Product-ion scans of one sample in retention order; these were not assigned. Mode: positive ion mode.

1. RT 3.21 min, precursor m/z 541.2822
136.076 : 8
156.077 : 8
171.111 : 8
187.108 : 14
187.143 : 100
188.147 : 7
201.126 : 8
213.123 : 22
215.138 : 31
231.114 : 8
275.171 : 14
310.177 : 53
480.174 : 8
539.262 : 7

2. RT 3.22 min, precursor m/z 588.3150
116.070 : 12
124.038 : 12
166.063 : 34
195.112 : 14
213.122 : 100
215.139 : 31
227.105 : 10
244.140 : 11
249.132 : 10
268.081 : 30
279.145 : 27
280.144 : 11
310.177 : 74
311.178 : 27

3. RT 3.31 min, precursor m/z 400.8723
86.095 : 13
110.070 : 15
120.081 : 17
136.078 : 27
137.079 : 13
141.100 : 17
157.098 : 15
169.131 : 13
186.122 : 30
193.098 : 15
215.139 : 100
237.123 : 23
339.143 : 18
367.143 : 20

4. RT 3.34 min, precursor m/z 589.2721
86.095 : 11
157.133 : 100
185.128 : 86
185.162 : 13
186.130 : 10
187.103 : 4
213.157 : 6
239.175 : 4
272.124 : 7
284.197 : 12
310.173 : 6
385.204 : 4
587.139 : 9
589.275 : 6

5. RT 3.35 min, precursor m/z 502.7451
86.099 : 12
116.072 : 10
120.078 : 15
175.087 : 12
175.118 : 18
183.149 : 49
211.142 : 29
235.108 : 100
236.109 : 11
244.162 : 9
263.102 : 10
272.120 : 14
282.179 : 9
371.693 : 16

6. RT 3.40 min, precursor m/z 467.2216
110.070 : 11
120.086 : 7
129.101 : 12
135.042 : 9
136.074 : 19
143.117 : 8
163.040 : 79
191.085 : 10
220.095 : 100
221.121 : 8
229.156 : 10
251.102 : 27
291.169 : 17
308.194 : 26

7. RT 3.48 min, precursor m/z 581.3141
145.097 : 8
173.091 : 13
197.127 : 23
215.137 : 100
216.142 : 12
243.130 : 25
286.175 : 9
308.162 : 10
326.171 : 32
344.181 : 10
379.197 : 14
397.206 : 27
563.283 : 32
564.283 : 10

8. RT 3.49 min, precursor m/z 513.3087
86.096 : 18
116.069 : 33
143.119 : 48
157.134 : 18
169.135 : 20
171.111 : 48
177.055 : 19
206.103 : 29
215.134 : 19
228.134 : 100
259.165 : 21
287.159 : 45
313.220 : 25
428.262 : 50

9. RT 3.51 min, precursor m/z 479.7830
86.098 : 15
120.079 : 11
159.073 : 11
159.109 : 8
185.165 : 100
213.158 : 33
215.135 : 10
229.119 : 11
235.110 : 7
299.172 : 9
300.157 : 21
328.183 : 12
333.215 : 15
447.256 : 13

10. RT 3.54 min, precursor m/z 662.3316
86.096 : 6
133.058 : 6
177.056 : 11
187.106 : 6
203.107 : 5
208.056 : 6
213.121 : 11
229.116 : 11
229.155 : 100
230.157 : 15
250.113 : 7
487.179 : 6
488.203 : 8
541.256 : 5

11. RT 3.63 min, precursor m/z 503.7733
116.069 : 9
129.100 : 11
136.076 : 40
159.090 : 10
162.055 : 100
177.058 : 10
180.103 : 8
190.049 : 76
191.055 : 11
201.121 : 9
208.061 : 65
209.068 : 10
245.150 : 17
273.142 : 22

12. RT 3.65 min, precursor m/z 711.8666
185.164 : 15
203.121 : 4
213.158 : 5
229.154 : 100
230.157 : 11
231.116 : 4

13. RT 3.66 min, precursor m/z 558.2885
86.097 : 16
136.079 : 18
162.056 : 95
190.050 : 100
191.053 : 23
201.124 : 17
208.060 : 86
235.104 : 15
243.132 : 27
265.155 : 15
316.087 : 14
334.089 : 37
352.109 : 16
555.325 : 18

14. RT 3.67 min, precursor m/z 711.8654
162.054 : 5
185.163 : 13
190.049 : 5
207.069 : 4
208.061 : 8
213.158 : 11
229.154 : 100
230.158 : 16
328.182 : 5
328.216 : 3
352.096 : 3
397.243 : 3

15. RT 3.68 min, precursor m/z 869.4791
187.109 : 17
457.198 : 16
542.288 : 20
553.262 : 48
570.285 : 54
571.290 : 17
638.337 : 12
655.376 : 20
666.344 : 49
667.347 : 22
683.372 : 100
684.374 : 30
685.377 : 13
869.481 : 33

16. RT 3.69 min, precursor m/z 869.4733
187.109 : 16
440.180 : 22
457.204 : 14
525.265 : 17
542.290 : 13
553.264 : 39
570.286 : 91
571.289 : 21
638.345 : 17
666.353 : 46
667.351 : 20
683.368 : 100
684.370 : 39
869.476 : 27

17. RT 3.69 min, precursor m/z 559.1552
120.083 : 3
136.076 : 4
162.055 : 100
163.059 : 11
190.050 : 32
191.052 : 6
201.125 : 3
208.060 : 13
209.064 : 4

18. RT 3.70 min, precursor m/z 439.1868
110.068 : 10
116.071 : 11
120.083 : 15
132.064 : 14
147.044 : 100
148.046 : 9
201.057 : 52
204.101 : 67
206.115 : 12
256.060 : 33
292.199 : 12
294.218 : 8
323.088 : 24
352.118 : 9

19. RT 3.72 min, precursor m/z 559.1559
86.099 : 4
110.071 : 6
136.073 : 3
145.031 : 5
162.055 : 100
163.057 : 17
170.061 : 3
177.057 : 11
187.110 : 4
190.050 : 35
197.123 : 3
208.061 : 13
217.080 : 4
359.274 : 3

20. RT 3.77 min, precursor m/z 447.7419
86.097 : 27
120.083 : 61
129.102 : 18
185.165 : 100
186.162 : 14
213.158 : 16
218.149 : 30
219.145 : 11
251.125 : 12
263.102 : 11
271.061 : 29
272.179 : 14
284.118 : 11
334.142 : 42

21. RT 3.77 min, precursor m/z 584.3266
120.083 : 13
147.044 : 18
177.054 : 100
183.149 : 33
211.146 : 29
235.143 : 12
265.148 : 10
282.189 : 7
308.195 : 9
342.167 : 7
385.215 : 8
441.186 : 21
442.195 : 9
473.265 : 8

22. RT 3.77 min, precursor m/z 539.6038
120.082 : 31
151.043 : 15
169.100 : 13
175.120 : 15
187.141 : 17
190.085 : 18
215.140 : 14
216.097 : 13
217.081 : 16
235.108 : 100
236.107 : 13
242.152 : 18
246.148 : 19
310.174 : 12

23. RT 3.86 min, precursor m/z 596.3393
86.094 : 32
116.071 : 25
120.079 : 27
173.126 : 27
199.177 : 45
201.125 : 47
227.178 : 45
229.150 : 33
263.140 : 63
296.197 : 100
314.208 : 78
426.204 : 27
427.293 : 29
459.255 : 23

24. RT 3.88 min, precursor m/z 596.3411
86.099 : 19
116.069 : 29
187.145 : 35
201.122 : 48
227.171 : 31
263.140 : 42
277.152 : 24
296.195 : 53
297.198 : 18
314.205 : 100
383.196 : 18
399.298 : 19
426.199 : 18
427.288 : 21

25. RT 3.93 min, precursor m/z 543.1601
110.070 : 8
146.033 : 5
146.061 : 100
147.064 : 13
158.098 : 5
162.053 : 16
163.060 : 5
174.056 : 26
175.055 : 5
177.106 : 5
190.049 : 5
192.067 : 21
208.063 : 5
211.146 : 5

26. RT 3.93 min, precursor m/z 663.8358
104.054 : 8
116.068 : 10
177.055 : 13
203.120 : 47
204.122 : 9
205.086 : 15
207.066 : 11
215.138 : 11
229.154 : 100
230.157 : 16
231.113 : 15
251.160 : 8
257.137 : 8
371.184 : 9

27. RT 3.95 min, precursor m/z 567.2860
136.076 : 100
137.080 : 9
235.118 : 32
265.117 : 67
266.117 : 11
292.129 : 7
293.113 : 39
294.121 : 8
306.155 : 7
340.205 : 8
350.134 : 10
419.246 : 8
437.249 : 48
438.256 : 10

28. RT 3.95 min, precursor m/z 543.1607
86.096 : 6
146.059 : 100
147.061 : 8
162.053 : 12
174.055 : 13
175.062 : 4
187.144 : 7
190.048 : 6
192.064 : 11
204.097 : 7
207.060 : 6
208.058 : 8
215.138 : 12
463.176 : 6

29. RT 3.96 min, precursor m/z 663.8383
136.080 : 9
177.055 : 32
203.119 : 22
215.140 : 39
229.115 : 9
229.154 : 100
230.161 : 9
231.117 : 21
261.163 : 16
263.146 : 12
302.164 : 22
360.230 : 10
448.257 : 9
661.399 : 13

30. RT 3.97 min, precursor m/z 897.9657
177.051 : 6
190.049 : 7
207.060 : 15
214.113 : 5
229.154 : 100
230.159 : 17
300.090 : 5
318.100 : 5
328.218 : 6
334.084 : 9
336.113 : 5
373.202 : 5
894.478 : 6
897.964 : 6

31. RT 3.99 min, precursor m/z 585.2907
108.043 : 8
120.080 : 15
122.061 : 6
126.054 : 8
136.076 : 6
138.056 : 20
162.055 : 7
166.050 : 100
167.051 : 12
181.096 : 14
251.138 : 6
276.171 : 6
295.163 : 15
585.287 : 10

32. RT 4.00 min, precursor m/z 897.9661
137.014 : 9
177.058 : 10
190.053 : 15
204.086 : 12
207.066 : 11
208.066 : 13
229.125 : 9
229.153 : 100
300.083 : 13
334.094 : 11
336.100 : 11
352.100 : 17
399.253 : 11
897.974 : 9

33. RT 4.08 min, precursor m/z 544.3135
120.080 : 13
147.114 : 14
162.054 : 16
174.043 : 12
175.089 : 16
203.087 : 24
217.091 : 12
229.157 : 100
233.166 : 19
235.104 : 34
236.110 : 13
261.162 : 13
263.134 : 11
542.265 : 25

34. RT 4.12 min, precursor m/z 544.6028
116.070 : 9
120.080 : 7
177.055 : 16
178.089 : 31
229.153 : 29
233.166 : 12
235.109 : 26
244.164 : 7
263.137 : 12
291.170 : 100
292.173 : 15
319.164 : 74
320.168 : 10
432.253 : 21

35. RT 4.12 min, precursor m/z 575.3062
120.079 : 12
147.039 : 6
159.078 : 7
175.039 : 14
207.066 : 100
208.066 : 20
215.139 : 7
233.160 : 11
255.169 : 13
261.155 : 10
473.309 : 8
491.312 : 16
492.323 : 7
573.293 : 9

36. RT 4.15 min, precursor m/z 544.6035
86.095 : 12
116.070 : 11
120.083 : 12
145.030 : 13
177.054 : 100
178.086 : 21
190.051 : 9
229.156 : 22
235.108 : 11
253.152 : 19
254.162 : 10
291.172 : 26
319.167 : 31
321.099 : 10

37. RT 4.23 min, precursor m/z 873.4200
86.096 : 7
231.062 : 11
231.170 : 8
273.074 : 9
388.099 : 37
389.105 : 10
473.188 : 23
501.182 : 67
502.187 : 15
572.220 : 100
573.225 : 26
643.256 : 59
644.261 : 20
756.352 : 11

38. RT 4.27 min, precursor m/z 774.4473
126.020 : 7
229.158 : 7
337.253 : 7
338.258 : 5
462.266 : 27
463.271 : 6
480.277 : 100
481.280 : 32
482.285 : 12
498.289 : 29
517.311 : 6
518.300 : 4
546.287 : 7
547.289 : 6

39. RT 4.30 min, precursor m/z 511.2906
86.098 : 17
120.079 : 28
129.103 : 14
171.150 : 54
177.054 : 100
199.143 : 39
200.145 : 20
213.087 : 16
261.157 : 14
346.215 : 16
359.191 : 31
416.216 : 28
417.216 : 13
460.262 : 19

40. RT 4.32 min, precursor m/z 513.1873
117.033 : 4
126.023 : 11
144.080 : 3
145.029 : 27
146.030 : 4
177.055 : 100
178.058 : 8
337.257 : 4
353.245 : 3
462.267 : 4

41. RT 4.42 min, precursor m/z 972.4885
175.036 : 13
177.055 : 21
284.197 : 12
388.090 : 13
473.189 : 12
501.178 : 41
502.178 : 13
572.219 : 60
573.229 : 20
643.254 : 100
644.256 : 32
756.336 : 49
757.334 : 22
855.405 : 24

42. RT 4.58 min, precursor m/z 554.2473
84.082 : 6
116.074 : 14
130.069 : 4
147.999 : 8
162.057 : 6
175.122 : 5
177.058 : 5
189.117 : 4
207.063 : 5
213.103 : 5
298.184 : 6
536.231 : 15
537.234 : 5
554.245 : 100

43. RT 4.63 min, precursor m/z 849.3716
147.045 : 35
177.054 : 100
218.117 : 12
323.090 : 48
324.091 : 17
411.193 : 21
439.190 : 73
440.187 : 35
557.219 : 12
558.237 : 13
585.220 : 42
615.231 : 31
616.233 : 20
849.370 : 12

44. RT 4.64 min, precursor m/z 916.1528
173.120 : 9
190.052 : 8
308.219 : 33
326.234 : 100
327.235 : 44
352.114 : 12
358.213 : 7
401.214 : 8
402.132 : 8
426.194 : 8
442.292 : 12
458.269 : 10
460.296 : 16
461.292 : 8

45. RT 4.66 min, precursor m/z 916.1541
106.047 : 8
127.041 : 7
202.125 : 7
207.036 : 10
207.065 : 23
268.171 : 7
308.225 : 11
326.234 : 100
327.232 : 17
352.083 : 8
458.269 : 10
460.282 : 10
461.283 : 20
914.489 : 8

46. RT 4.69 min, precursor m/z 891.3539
167.070 : 11
177.056 : 100
178.053 : 21
181.050 : 19
207.068 : 15
215.138 : 58
265.154 : 10
291.130 : 78
313.188 : 9
433.147 : 14
439.182 : 13
565.195 : 12
579.180 : 15
580.179 : 9

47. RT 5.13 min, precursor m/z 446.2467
122.059 : 24
138.090 : 86
140.106 : 16
159.093 : 24
166.059 : 14
204.138 : 13
207.151 : 23
235.143 : 19
237.137 : 19
251.177 : 100
252.180 : 18
279.177 : 24
400.225 : 13
444.248 : 26

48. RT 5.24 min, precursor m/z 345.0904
109.099 : 9
119.075 : 6
146.062 : 13
161.129 : 7
165.091 : 7
175.059 : 6
177.071 : 6
182.058 : 12
184.074 : 8
194.064 : 7
228.045 : 100
229.051 : 23
230.038 : 6
271.161 : 7

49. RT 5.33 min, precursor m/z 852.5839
361.283 : 48
362.289 : 8
379.295 : 100
380.299 : 20
496.286 : 6

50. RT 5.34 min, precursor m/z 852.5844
143.087 : 5
147.047 : 6
173.131 : 5
177.052 : 13
234.088 : 5
344.254 : 16
361.286 : 64
362.288 : 23
365.318 : 9
366.050 : 5
379.295 : 100
380.304 : 19
496.283 : 12
497.278 : 5

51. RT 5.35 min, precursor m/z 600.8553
144.105 : 7
177.086 : 7
187.070 : 7
187.109 : 10
197.079 : 17
198.084 : 9
299.141 : 100
300.148 : 16
301.152 : 9
303.134 : 25
353.115 : 7
357.188 : 7
409.351 : 7
557.256 : 7

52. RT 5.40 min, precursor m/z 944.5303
129.053 : 12
141.017 : 19
163.062 : 16
203.180 : 21
207.175 : 13
215.175 : 12
217.192 : 12
383.332 : 12
405.355 : 12
423.365 : 99
424.363 : 22
441.372 : 100
442.377 : 40
599.395 : 20

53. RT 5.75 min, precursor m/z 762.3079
129.101 : 3
184.073 : 8
229.120 : 3
241.134 : 5
242.141 : 3
244.113 : 3
299.136 : 40
300.142 : 12
301.157 : 4
457.152 : 7
475.170 : 100
476.170 : 33
477.185 : 7

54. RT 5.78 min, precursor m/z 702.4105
97.103 : 7
120.079 : 7
184.074 : 22
212.107 : 6
213.080 : 6
287.168 : 12
332.176 : 6
333.179 : 100
334.182 : 24
337.231 : 14
428.251 : 9
447.273 : 6
525.267 : 10
613.281 : 7

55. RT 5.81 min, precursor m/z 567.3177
86.099 : 8
116.070 : 9
151.075 : 18
167.068 : 8
191.106 : 8
192.112 : 8
198.091 : 65
199.097 : 13
226.086 : 100
227.070 : 14
227.090 : 26
229.154 : 10
311.170 : 9
339.165 : 9

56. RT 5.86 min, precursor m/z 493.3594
95.081 : 9
107.084 : 10
120.083 : 8
126.029 : 13
131.088 : 8
136.075 : 12
175.115 : 9
184.070 : 20
185.081 : 10
193.097 : 13
202.107 : 9
250.177 : 100
251.167 : 13
266.173 : 21

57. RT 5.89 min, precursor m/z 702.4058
184.073 : 14
199.182 : 4
229.156 : 6
287.174 : 14
288.177 : 3
289.162 : 4
333.180 : 100
334.187 : 18
362.205 : 3
446.254 : 4
474.256 : 11
476.266 : 4
523.384 : 4
587.347 : 6

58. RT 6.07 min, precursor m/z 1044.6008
104.105 : 9
121.082 : 3
184.072 : 5
211.147 : 3
431.215 : 3
437.206 : 4
450.296 : 3
468.308 : 100
469.311 : 21
470.314 : 4
490.291 : 15

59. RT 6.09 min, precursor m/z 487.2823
104.107 : 37
146.981 : 12
175.114 : 3
285.242 : 10
431.217 : 100
450.294 : 3
487.281 : 7

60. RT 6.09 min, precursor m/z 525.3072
95.054 : 4
104.108 : 4
116.068 : 10
117.055 : 5
128.050 : 5
138.090 : 5
154.133 : 5
184.073 : 100
185.079 : 11
200.145 : 4
218.122 : 4
269.163 : 18
297.167 : 9
306.276 : 6

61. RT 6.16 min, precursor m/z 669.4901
116.059 : 3
129.101 : 5
157.134 : 4
165.090 : 11
175.110 : 3
184.069 : 4
193.134 : 3
226.086 : 5
277.217 : 4
279.233 : 3
289.120 : 3
476.358 : 3
667.477 : 3
669.494 : 100

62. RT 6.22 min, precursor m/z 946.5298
104.107 : 12
184.071 : 14
263.138 : 38
428.254 : 12
462.235 : 16
494.323 : 100
495.323 : 27
525.312 : 11
541.341 : 10
569.336 : 14
577.303 : 30
716.396 : 14
831.467 : 17
832.463 : 14

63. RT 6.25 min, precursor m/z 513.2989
104.107 : 42
146.980 : 7
311.260 : 7
457.233 : 100
458.236 : 6
476.314 : 3

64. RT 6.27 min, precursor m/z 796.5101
104.107 : 72
105.111 : 5
122.022 : 5
184.073 : 13
216.062 : 5
254.155 : 5
457.236 : 63
458.238 : 17
459.244 : 7
494.325 : 5
499.753 : 5
516.304 : 100
517.307 : 35
518.301 : 11

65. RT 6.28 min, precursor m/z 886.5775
104.106 : 42
105.110 : 8
184.067 : 7
194.085 : 5
249.118 : 5
327.232 : 6
457.235 : 36
458.243 : 17
494.321 : 6
516.212 : 9
516.304 : 100
517.207 : 7
517.300 : 39
518.302 : 11

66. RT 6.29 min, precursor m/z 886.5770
104.107 : 37
187.069 : 4
261.158 : 4
337.267 : 6
457.236 : 13
458.237 : 5
494.325 : 5
516.304 : 100
517.307 : 31

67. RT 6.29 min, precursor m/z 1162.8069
277.226 : 6
293.209 : 6
363.246 : 6
457.224 : 6
494.328 : 19
495.329 : 9
509.275 : 7
516.306 : 100
517.266 : 9
517.304 : 25
518.310 : 10
721.367 : 6
875.451 : 7
1108.308 : 8

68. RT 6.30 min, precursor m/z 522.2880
86.097 : 7
104.106 : 6
135.110 : 6
184.074 : 100
185.069 : 7
266.173 : 5
291.161 : 8
337.280 : 11
361.281 : 6
383.256 : 6
385.273 : 11
481.234 : 12
494.329 : 9
503.332 : 6

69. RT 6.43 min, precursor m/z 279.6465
104.107 : 25
112.992 : 12
118.921 : 9
136.932 : 23
149.017 : 12
154.942 : 26
172.952 : 13
181.023 : 15
184.074 : 100
190.964 : 38
192.959 : 22
198.967 : 11
216.977 : 28
228.978 : 9

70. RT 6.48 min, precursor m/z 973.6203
104.107 : 10
184.074 : 6
337.257 : 3
520.339 : 100
521.340 : 30
522.343 : 5
542.320 : 9
543.313 : 6
544.333 : 4

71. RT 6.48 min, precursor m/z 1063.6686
104.107 : 28
184.074 : 20
501.207 : 6
516.312 : 5
520.181 : 5
520.274 : 18
520.343 : 100
521.343 : 38
522.357 : 7
542.320 : 35
543.333 : 15
544.341 : 15
545.318 : 9
1063.682 : 16

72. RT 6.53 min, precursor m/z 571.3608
104.106 : 6
131.087 : 5
161.053 : 6
177.050 : 5
184.074 : 100
185.076 : 9
189.130 : 7
217.083 : 22
247.095 : 13
248.099 : 6
313.274 : 6
331.105 : 8
332.209 : 6
496.354 : 9

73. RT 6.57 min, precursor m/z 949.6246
184.073 : 98
185.076 : 6
462.297 : 3
496.340 : 100
497.342 : 25
498.349 : 5

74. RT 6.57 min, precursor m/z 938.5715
184.073 : 6
198.053 : 4
216.063 : 6
282.279 : 4
313.274 : 56
314.274 : 11
393.241 : 12
436.287 : 19
437.289 : 4
454.294 : 100
455.300 : 19
476.275 : 4

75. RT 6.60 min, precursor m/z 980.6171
184.073 : 94
185.075 : 9
313.272 : 11
339.286 : 17
436.283 : 18
454.234 : 8
454.289 : 37
455.301 : 7
496.340 : 100
497.336 : 28
498.343 : 6
518.325 : 16
528.336 : 6
529.253 : 8

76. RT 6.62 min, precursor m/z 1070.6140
104.109 : 9
147.072 : 5
184.074 : 6
313.273 : 35
314.282 : 10
436.280 : 19
454.292 : 100
455.295 : 18
459.244 : 4
480.308 : 4
496.337 : 42
497.340 : 12
518.324 : 17
519.333 : 4

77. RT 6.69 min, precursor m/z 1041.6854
104.105 : 16
184.072 : 16
478.328 : 4
496.338 : 90
497.341 : 31
498.346 : 6
510.354 : 4
518.312 : 6
546.353 : 100
547.358 : 23
548.359 : 4
1041.684 : 33

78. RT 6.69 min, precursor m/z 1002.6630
496.258 : 3
496.340 : 100
497.342 : 17
518.321 : 31
519.327 : 11
522.354 : 4
991.679 : 19
992.674 : 13
993.670 : 6

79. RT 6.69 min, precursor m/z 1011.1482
104.106 : 19
496.336 : 73
497.342 : 21
498.350 : 6
518.319 : 100
519.322 : 15
520.320 : 4

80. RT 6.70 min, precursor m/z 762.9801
86.095 : 8
104.106 : 100
105.112 : 7
159.099 : 7
184.068 : 28
315.182 : 5
459.251 : 6
496.337 : 49
497.343 : 16
515.314 : 5
518.321 : 82
519.320 : 16
760.584 : 5
760.640 : 7

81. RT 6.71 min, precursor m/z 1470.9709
496.290 : 7
496.343 : 37
497.330 : 5
498.358 : 4
518.317 : 4
991.525 : 4
991.671 : 100
992.677 : 55
993.675 : 15
994.653 : 5
1013.684 : 3

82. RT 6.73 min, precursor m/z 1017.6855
104.107 : 21
184.073 : 80
438.300 : 19
459.240 : 7
496.338 : 100
497.348 : 27
498.348 : 9
518.320 : 43
519.320 : 19
520.327 : 8
522.356 : 82
523.354 : 19
524.361 : 8
1017.685 : 27

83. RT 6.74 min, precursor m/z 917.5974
216.062 : 3
266.286 : 3
284.290 : 3
339.291 : 38
340.293 : 12
420.286 : 4
438.297 : 45
439.302 : 11
462.299 : 22
463.301 : 7
480.247 : 3
480.309 : 100
481.312 : 17
482.320 : 4

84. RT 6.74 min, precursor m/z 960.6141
184.074 : 13
216.064 : 3
339.289 : 39
340.293 : 10
419.255 : 4
462.298 : 18
463.299 : 4
480.308 : 100
481.312 : 28
482.317 : 5
496.338 : 6
522.356 : 11
523.365 : 4

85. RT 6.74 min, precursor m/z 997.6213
104.106 : 51
184.073 : 59
438.285 : 10
496.334 : 50
497.342 : 70
498.348 : 48
499.353 : 7
518.321 : 100
519.283 : 8
519.327 : 29
520.333 : 7
522.352 : 45
523.357 : 7
993.678 : 19

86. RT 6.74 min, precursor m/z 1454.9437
438.296 : 15
480.301 : 8
481.318 : 4
496.250 : 4
496.339 : 100
497.342 : 31
498.349 : 7
518.319 : 4
519.312 : 4
522.349 : 4
917.582 : 4
975.615 : 3
975.641 : 4
976.639 : 3

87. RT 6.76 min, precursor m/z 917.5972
216.063 : 3
266.284 : 3
284.293 : 4
339.288 : 54
340.294 : 12
419.253 : 6
420.282 : 4
438.297 : 56
439.296 : 11
462.298 : 23
463.298 : 4
480.309 : 100
481.311 : 31
482.314 : 5

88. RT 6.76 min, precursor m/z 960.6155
104.107 : 5
184.073 : 36
339.289 : 45
340.290 : 7
438.288 : 4
462.290 : 18
463.306 : 6
480.306 : 100
481.310 : 26
482.321 : 5
496.348 : 4
502.287 : 4
522.356 : 60
523.353 : 21

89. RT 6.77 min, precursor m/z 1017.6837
184.073 : 48
198.051 : 9
420.296 : 10
438.295 : 100
439.298 : 29
480.306 : 24
496.340 : 55
497.344 : 21
518.323 : 14
522.305 : 9
522.351 : 50
523.351 : 15
540.384 : 14
1017.695 : 24

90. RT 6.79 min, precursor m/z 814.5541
104.106 : 90
105.104 : 9
136.066 : 6
184.072 : 43
185.079 : 11
459.251 : 45
460.245 : 17
485.262 : 13
486.270 : 7
490.152 : 7
518.318 : 100
519.332 : 16
544.349 : 27
545.339 : 12

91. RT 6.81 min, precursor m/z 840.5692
104.107 : 27
184.074 : 6
485.262 : 26
486.269 : 6
522.365 : 4
544.336 : 100
545.337 : 29
546.347 : 6

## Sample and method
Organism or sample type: Mus musculus
Acquired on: maXis
Method: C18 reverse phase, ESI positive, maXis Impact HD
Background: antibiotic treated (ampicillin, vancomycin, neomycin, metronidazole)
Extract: methanol-water (7:3)
Treatment: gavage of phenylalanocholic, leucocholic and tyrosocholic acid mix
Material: colon
Health: healthy
Project: Antibiotic Mice All Tissue
Tags: Antibiotics, Bile Acids, Mice tissue
